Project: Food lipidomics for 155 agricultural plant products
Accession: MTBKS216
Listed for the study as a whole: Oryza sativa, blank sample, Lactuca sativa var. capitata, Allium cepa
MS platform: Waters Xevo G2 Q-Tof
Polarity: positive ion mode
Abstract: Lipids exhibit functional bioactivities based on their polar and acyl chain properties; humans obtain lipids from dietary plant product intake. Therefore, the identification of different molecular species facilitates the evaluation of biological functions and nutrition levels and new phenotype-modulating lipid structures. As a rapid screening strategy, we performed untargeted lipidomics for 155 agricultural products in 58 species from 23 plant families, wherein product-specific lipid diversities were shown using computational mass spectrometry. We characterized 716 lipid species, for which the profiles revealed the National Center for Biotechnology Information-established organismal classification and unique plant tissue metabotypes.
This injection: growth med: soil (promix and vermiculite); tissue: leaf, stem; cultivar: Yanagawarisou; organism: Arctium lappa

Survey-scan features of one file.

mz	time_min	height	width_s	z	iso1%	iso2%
279.157	9.17	5.3e2	2	-	-	-
692.529	9.17	4.1e2	1	-	-	-
1375.284	9.17	3.4e2	2	-	-	-
697.480	9.17	3.1e2	3	-	-	-
873.563	9.18	4.1e2	3	-	-	-
843.786	9.18	3.3e2	2	-	-	-
830.814	9.18	3.3e2	1	-	-	-
1048.908	9.18	3.2e2	3	-	-	-
829.784	9.18	1.0e3	5	-	-	-
1049.914	9.18	3.5e2	5	-	-	-
895.547	9.18	3.5e2	2	-	-	-
712.488	9.19	8.9e2	3	-	-	-
190.960	9.19	8.0e2	4	-	-	-
183.150	9.19	4.1e2	3	-	-	-
1355.358	9.19	4.0e2	4	1	63	-
1354.411	9.19	2.8e2	2	-	-	-
169.136	9.19	5.2e2	3	-	-	-
207.154	9.19	4.7e2	3	-	-	-
681.632	9.19	4.4e2	4	-	-	-
1354.378	9.20	7.7e2	2	-	-	-
1391.418	9.20	5.4e2	1	-	-	-
827.675	9.20	4.4e2	2	-	-	-
720.664	9.20	4.2e2	2	-	-	-
467.457	9.20	3.0e2	1	-	-	-
167.039	9.20	3.5e2	2	-	-	-
391.284	9.20	1.5e3	21	-	-	-
383.366	9.20	8.8e2	5	-	-	-
1050.876	9.20	6.7e2	2	-	-	-
783.563	9.20	3.2e2	3	-	-	-
217.192	9.20	3.0e2	1	-	-	-
680.632	9.21	1.2e3	4	-	-	-
854.805	9.21	7.4e2	1	-	-	-
992.854	9.21	3.7e2	1	-	-	-
758.562	9.21	7.9e2	11	-	-	-
1023.901	9.21	5.0e2	2	-	-	-
1350.359	9.21	3.9e2	1	-	-	-
535.502	9.21	3.8e2	1	-	-	-
170.130	9.22	9.9e2	34	-	-	-
1352.392	9.22	6.8e2	1	-	-	-
893.534	9.22	3.9e2	1	-	-	-
706.639	9.22	1.4e3	3	-	-	-
169.132	9.22	5.1e2	5	-	-	-
853.801	9.22	4.8e2	3	-	-	-
828.648	9.22	3.8e2	3	-	-	-
536.438	9.23	1.1e3	6	-	-	-
693.653	9.23	4.7e2	2	-	-	-
894.541	9.23	4.6e2	7	-	-	-
1372.274	9.23	3.2e2	2	-	-	-
719.466	9.23	2.9e2	3	-	-	-
692.634	9.23	9.8e2	4	-	-	-
1351.373	9.23	4.7e2	2	-	-	-
371.310	9.23	3.6e2	2	-	-	-
694.660	9.24	5.4e2	2	-	-	-
1023.887	9.24	5.1e2	3	1	43	-
1022.905	9.24	4.0e2	3	-	-	-
695.456	9.24	3.9e2	3	-	-	-
828.669	9.24	3.5e2	4	-	-	-
993.862	9.24	2.9e2	3	-	-	-
852.785	9.24	8.2e2	5	-	-	-
689.613	9.24	4.0e2	7	-	-	-
1048.894	9.24	4.3e2	2	-	-	-
1371.286	9.24	2.9e2	3	-	-	-
852.801	9.25	9.0e2	7	-	-	-
395.376	9.25	4.6e2	2	-	-	-
707.652	9.25	9.2e2	8	-	-	-
610.645	9.25	5.8e2	4	-	-	-
392.291	9.25	5.0e2	4	-	-	-
724.680	9.25	4.5e2	3	-	-	-
241.208	9.25	3.2e2	4	-	-	-
167.034	9.26	5.4e2	6	-	-	-
611.653	9.26	4.0e2	3	-	-	-
1051.916	9.27	6.9e2	5	-	-	-
279.162	9.27	3.0e2	6	-	-	-
853.786	9.27	2.8e2	4	-	-	-
879.824	9.28	7.5e2	5	-	-	-
129.102	9.28	4.6e2	5	-	-	-
842.761	9.28	3.7e2	3	-	-	-
599.514	9.28	3.3e2	4	-	-	-
128.110	9.28	3.3e2	6	-	-	-
890.038	9.28	3.1e2	5	-	-	-
188.959	9.29	8.7e2	12	-	-	-
716.512	9.29	7.6e2	6	-	-	-
782.564	9.29	7.1e2	5	-	-	-
673.476	9.29	4.9e2	6	-	-	-
125.111	9.29	3.0e2	3	-	-	-
695.665	9.30	1.3e3	4	-	-	-
190.958	9.30	8.1e2	8	-	-	-
677.631	9.30	6.1e2	3	-	-	-
780.530	9.30	5.5e2	5	-	-	-
992.851	9.30	5.3e2	6	-	-	-
535.426	9.30	4.6e2	3	-	-	-
689.497	9.30	4.1e2	8	-	-	-
740.714	9.30	3.9e2	6	-	-	-
191.181	9.31	1.1e3	10	-	-	-
691.519	9.31	9.0e2	4	1	31	-
878.814	9.31	6.7e2	5	-	-	-
954.831	9.31	5.1e2	6	1	69	-
880.818	9.31	4.9e2	5	-	-	-
109.101	9.31	4.6e2	6	-	-	-
895.550	9.31	3.8e2	2	-	-	-
149.932	9.32	1.1e3	7	-	-	-
147.932	9.32	1.1e3	7	-	-	-
893.540	9.32	7.8e2	6	-	-	-
894.534	9.32	7.3e2	5	-	-	-
688.486	9.32	7.2e2	8	-	-	-
922.841	9.32	6.1e2	8	1	22	-
409.277	9.32	3.4e2	6	-	-	-
183.151	9.32	3.1e2	5	-	-	-
723.668	9.33	1.4e3	3	1	58	-
217.196	9.33	1.2e3	9	-	-	-
691.488	9.33	1.1e3	6	-	-	-
231.212	9.33	1.0e3	2	-	-	-
677.610	9.33	9.6e2	4	-	-	-
665.626	9.33	7.4e2	7	-	-	-
873.578	9.33	6.5e2	7	-	-	-
271.237	9.33	6.3e2	4	-	-	-
720.667	9.33	5.8e2	7	-	-	-
149.022	9.33	5.6e2	5	-	-	-
816.746	9.33	5.0e2	4	-	-	-
1050.922	9.33	4.4e2	3	1	43	-
137.135	9.33	3.6e2	4	-	-	-
993.857	9.33	3.2e2	4	-	-	-
1357.254	9.34	8.3e2	7	-	-	-
203.181	9.34	7.1e2	9	-	-	-
695.474	9.34	6.9e2	3	-	-	-
758.572	9.34	6.2e2	8	-	-	-
904.817	9.34	4.3e2	3	-	-	-
177.163	9.35	1.1e3	10	-	-	-
147.935	9.35	1.1e3	5	-	-	-
715.511	9.35	8.6e2	4	-	-	-
666.618	9.35	6.1e2	4	-	-	-
759.578	9.35	5.8e2	5	-	-	-
710.662	9.35	4.8e2	5	-	-	-
399.391	9.35	4.8e2	5	-	-	-
245.230	9.35	4.3e2	5	-	-	-
718.529	9.35	3.7e2	5	-	-	-
205.196	9.36	8.8e2	9	-	-	-
678.617	9.36	7.5e2	4	-	-	-
563.535	9.36	5.7e2	9	-	-	-
562.541	9.36	5.2e2	5	-	-	-
1351.285	9.36	4.6e2	4	-	-	-
721.669	9.36	4.1e2	7	-	-	-
749.685	9.36	3.7e2	7	-	-	-
1350.300	9.37	1.4e3	7	-	-	-
710.669	9.37	7.1e2	11	-	-	-
562.532	9.37	4.6e2	5	-	-	-
177.167	9.37	9.8e2	5	-	-	-
231.210	9.37	8.0e2	4	-	-	-
736.672	9.37	5.1e2	4	-	-	-
149.137	9.37	4.6e2	3	-	-	-
907.644	9.37	3.0e2	5	-	-	-
259.244	9.38	8.5e2	8	1	26	-
1356.231	9.38	8.2e2	6	-	-	-
1358.246	9.38	6.2e2	6	-	-	-
395.370	9.38	5.8e2	8	-	-	-
692.505	9.38	4.0e2	8	-	-	-
285.261	9.38	3.9e2	8	-	-	-
736.694	9.38	3.9e2	6	-	-	-
1386.288	9.38	3.8e2	5	-	-	-
547.519	9.38	3.7e2	3	-	-	-
239.234	9.38	2.9e2	7	-	-	-
279.167	9.38	2.8e2	3	-	-	-
844.772	9.39	7.3e2	4	-	-	-
513.484	9.39	6.5e2	5	-	-	-
1356.280	9.39	6.4e2	6	-	-	-
271.242	9.39	5.6e2	10	-	-	-
844.799	9.39	3.6e2	5	-	-	-
823.723	9.39	3.0e2	6	-	-	-
169.136	9.41	6.4e2	8	-	-	-
725.692	9.41	4.0e2	7	-	-	-
1334.273	9.42	4.4e2	5	-	-	-
782.566	9.42	4.2e2	8	-	-	-
904.832	9.43	1.4e3	4	1	47	-
1352.226	9.43	1.0e3	6	1	90	58
893.530	9.43	6.1e2	4	-	-	-
689.485	9.43	5.0e2	3	-	-	-
599.507	9.43	4.8e2	6	-	-	-
673.481	9.43	4.2e2	4	1	38	-
839.829	9.43	3.8e2	7	-	-	-
121.101	9.43	2.9e2	7	-	-	-
190.956	9.44	8.1e2	6	-	-	-
563.545	9.44	4.4e2	6	-	-	-
709.701	9.44	3.0e2	5	-	-	-
712.495	9.45	9.4e2	5	-	-	-
922.879	9.45	6.2e2	3	-	-	-
1477.083	9.45	4.2e2	6	-	-	-
513.490	9.45	3.8e2	3	-	-	-
695.473	9.45	3.6e2	8	-	-	-
171.149	9.45	2.9e2	8	-	-	-
723.682	9.46	8.3e2	6	-	-	-
1360.279	9.46	7.6e2	2	-	-	-
645.649	9.46	6.3e2	4	-	-	-
736.713	9.46	3.0e2	4	-	-	-
183.155	9.46	3.0e2	3	-	-	-
930.852	9.47	6.2e2	3	-	-	-
724.689	9.48	8.5e2	3	-	-	-
713.492	9.48	4.4e2	5	-	-	-
231.212	9.48	5.4e2	3	-	-	-
398.392	9.48	3.9e2	3	-	-	-
1477.114	9.49	5.5e2	3	-	-	-
